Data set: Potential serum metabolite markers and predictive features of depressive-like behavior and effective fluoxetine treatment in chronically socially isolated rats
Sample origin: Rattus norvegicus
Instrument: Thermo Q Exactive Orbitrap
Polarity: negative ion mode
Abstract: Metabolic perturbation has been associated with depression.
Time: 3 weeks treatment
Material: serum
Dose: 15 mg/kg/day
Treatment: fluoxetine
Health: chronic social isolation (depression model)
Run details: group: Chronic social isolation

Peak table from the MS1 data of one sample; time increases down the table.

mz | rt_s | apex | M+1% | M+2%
259.8160 | 1703 | 1.2e5 | - | -
178.8813 | 1703 | 8.8e4 | - | -
125.8744 | 1703 | 4.2e4 | - | -
221.8429 | 1703 | 4.1e4 | - | -
256.8220 | 1703 | 2.9e4 | - | -
127.8715 | 1703 | 2.7e4 | - | -
253.8269 | 1703 | 2.3e4 | - | -
222.8303 | 1703 | 1.9e4 | - | -
261.8130 | 1703 | 1.7e4 | - | -
213.8898 | 1703 | 1.4e4 | - | -
223.8398 | 1703 | 9.5e3 | - | -
260.8159 | 1703 | 7.9e3 | - | -
226.8244 | 1703 | 7.4e3 | - | -
118.9054 | 1706 | 1.2e5 | - | -
201.8028 | 1706 | 7.1e4 | - | -
73.9707 | 1706 | 5.9e4 | - | -
258.8189 | 1706 | 2.7e4 | - | -
224.8274 | 1706 | 1.9e4 | - | -
200.8061 | 1706 | 8.5e3 | - | -
198.8090 | 1709 | 1.7e4 | - | -
215.8865 | 1709 | 8.1e3 | - | -
116.9085 | 1713 | 1.3e5 | - | -
325.7323 | 1713 | 8.6e3 | - | -
164.8399 | 1713 | 7.7e3 | - | -
195.8116 | 1716 | 5.6e5 | 2 | 1
128.9343 | 1716 | 1.5e5 | - | -
66.0097 | 1716 | 9.3e4 | - | -
193.8162 | 1716 | 3.5e4 | - | -
323.7354 | 1716 | 8.9e3 | - | -
129.0571 | 1719 | 1.8e5 | - | -
89.0420 | 1719 | 7.0e3 | - | -
199.8057 | 1723 | 3.4e5 | - | -
243.8993 | 1723 | 3.2e4 | - | -
218.8769 | 1723 | 9.1e3 | - | -
89.0352 | 1726 | 2.0e4 | - | -
245.8947 | 1726 | 1.3e4 | - | -
90.0283 | 1733 | 4.8e5 | - | -
89.0340 | 1733 | 2.0e4 | - | -
75.0090 | 1737 | 1.4e5 | - | -
89.0162 | 1737 | 2.1e4 | - | -
89.0033 | 1737 | 1.9e4 | - | -
159.8461 | 1737 | 1.0e4 | - | -
90.0284 | 1740 | 4.5e5 | - | -
87.0094 | 1743 | 4.6e5 | - | -
86.0002 | 1743 | 2.2e5 | - | -
126.9372 | 1743 | 1.9e5 | - | -
129.0570 | 1743 | 1.4e5 | - | -
103.0412 | 1747 | 1.3e5 | - | -
140.9873 | 1747 | 1.0e4 | - | -
75.0090 | 1750 | 1.3e5 | - | -
71.0139 | 1750 | 4.7e4 | - | -
137.0257 | 1750 | 2.2e4 | - | -
216.8810 | 1750 | 9.0e3 | - | -
118.9054 | 1753 | 1.2e5 | - | -
92.9287 | 1753 | 9.1e4 | - | -
91.0042 | 1757 | 4.8e5 | - | -
92.0352 | 1757 | 2.6e5 | - | -
160.8431 | 1760 | 3.6e5 | - | -
87.0094 | 1764 | 4.4e5 | - | -
138.0320 | 1764 | 2.7e4 | - | -
92.9287 | 1767 | 1.2e5 | - | -
86.0002 | 1771 | 2.1e5 | - | -
115.9221 | 1771 | 5.1e4 | - | -
91.0043 | 1774 | 5.0e5 | - | -
87.0093 | 1774 | 4.1e5 | - | -
120.9025 | 1774 | 4.6e4 | - | -
89.0033 | 1774 | 2.0e4 | - | -
116.9086 | 1777 | 1.4e5 | - | -
138.0320 | 1777 | 3.3e4 | - | -
89.0476 | 1777 | 2.6e4 | - | -
137.0257 | 1777 | 2.1e4 | - | -
89.0341 | 1788 | 1.4e4 | - | -
160.8430 | 1798 | 2.4e5 | - | -
126.9372 | 1798 | 2.4e5 | - | -
116.9085 | 1798 | 2.0e5 | - | -
118.9054 | 1798 | 1.9e5 | - | -
116.9299 | 1798 | 1.4e5 | - | -
132.8691 | 1798 | 1.3e5 | - | -
83.0255 | 1798 | 1.2e5 | - | -
103.0411 | 1798 | 1.1e5 | - | -
66.0097 | 1798 | 9.5e4 | - | -
115.9220 | 1798 | 9.4e4 | - | -
178.8813 | 1798 | 9.1e4 | - | -
138.0320 | 1798 | 4.6e4 | - | -
180.8796 | 1798 | 4.2e4 | - | -
145.0518 | 1798 | 4.0e4 | - | -
230.9971 | 1798 | 2.3e4 | - | -
89.0025 | 1798 | 2.2e4 | - | -
152.8848 | 1798 | 1.1e4 | - | -
90.0104 | 1798 | 8.9e3 | - | -
92.9287 | 1802 | 1.4e5 | - | -
89.0146 | 1809 | 1.7e4 | - | -
89.0345 | 1809 | 1.6e4 | - | -
86.0001 | 1812 | 2.4e5 | - | -
116.9085 | 1812 | 1.5e5 | - | -
83.0255 | 1812 | 8.6e4 | - | -
92.9287 | 1820 | 1.5e5 | - | -
94.9258 | 1823 | 1.0e5 | - | -
87.0094 | 1830 | 3.1e5 | - | -
89.0344 | 1841 | 1.1e4 | - | -
132.8691 | 1844 | 1.1e5 | - | -
89.0035 | 1844 | 1.6e4 | - | -
96.0099 | 1848 | 5.1e4 | - | -
75.0090 | 1851 | 9.5e4 | - | -
87.0094 | 1855 | 3.3e5 | - | -
144.9246 | 1855 | 4.9e4 | - | -
125.9301 | 1855 | 2.5e4 | - | -
86.0002 | 1858 | 2.4e5 | - | -
134.8959 | 1858 | 1.4e5 | - | -
89.0027 | 1858 | 1.9e4 | - | -
116.9299 | 1862 | 1.3e5 | - | -
75.0090 | 1862 | 1.0e5 | - | -
137.0257 | 1862 | 2.1e4 | - | -
92.0351 | 1866 | 2.0e5 | - | -
92.9287 | 1866 | 1.5e5 | - | -
66.0097 | 1866 | 9.0e4 | 3 | -
89.0225 | 1866 | 8.6e4 | - | -
103.0411 | 1866 | 7.2e4 | - | -
91.0043 | 1869 | 3.2e5 | - | -
96.0099 | 1869 | 6.2e4 | 4 | -
120.9025 | 1869 | 5.7e4 | - | -
118.9054 | 1873 | 1.6e5 | - | -
94.9259 | 1873 | 1.0e5 | - | -
129.0570 | 1876 | 8.6e4 | - | -
138.0320 | 1876 | 3.4e4 | - | -
145.0518 | 1880 | 3.9e4 | - | -
83.0255 | 1883 | 1.0e5 | - | -
91.0043 | 1887 | 3.0e5 | - | -
132.8691 | 1890 | 1.3e5 | - | -
89.0279 | 1890 | 5.7e4 | - | -
103.0411 | 1894 | 5.7e4 | - | -
92.0351 | 1897 | 1.6e5 | - | -
137.0257 | 1897 | 1.3e4 | - | -
89.0349 | 1908 | 8.2e3 | - | -
149.9991 | 1908 | 7.7e3 | - | -
89.0476 | 1911 | 1.7e4 | - | -
92.0352 | 1919 | 1.6e5 | - | -
83.0255 | 1919 | 9.1e4 | - | -
144.9245 | 1919 | 5.3e4 | - | -
138.0320 | 1922 | 3.0e4 | - | -
137.0257 | 1933 | 1.5e4 | - | -
116.9085 | 1940 | 1.8e5 | - | -
83.0255 | 1940 | 9.6e4 | - | -
75.0090 | 1940 | 8.8e4 | - | -
129.0570 | 1940 | 7.6e4 | - | -
144.9246 | 1940 | 5.6e4 | - | -
91.0043 | 1943 | 3.2e5 | - | -
87.0094 | 1943 | 2.8e5 | - | -
137.0257 | 1943 | 1.6e4 | - | -
89.0481 | 1943 | 1.1e4 | - | -
91.0043 | 1958 | 3.1e5 | - | -
89.0155 | 1958 | 1.1e4 | - | -
75.0090 | 1965 | 8.3e4 | - | -
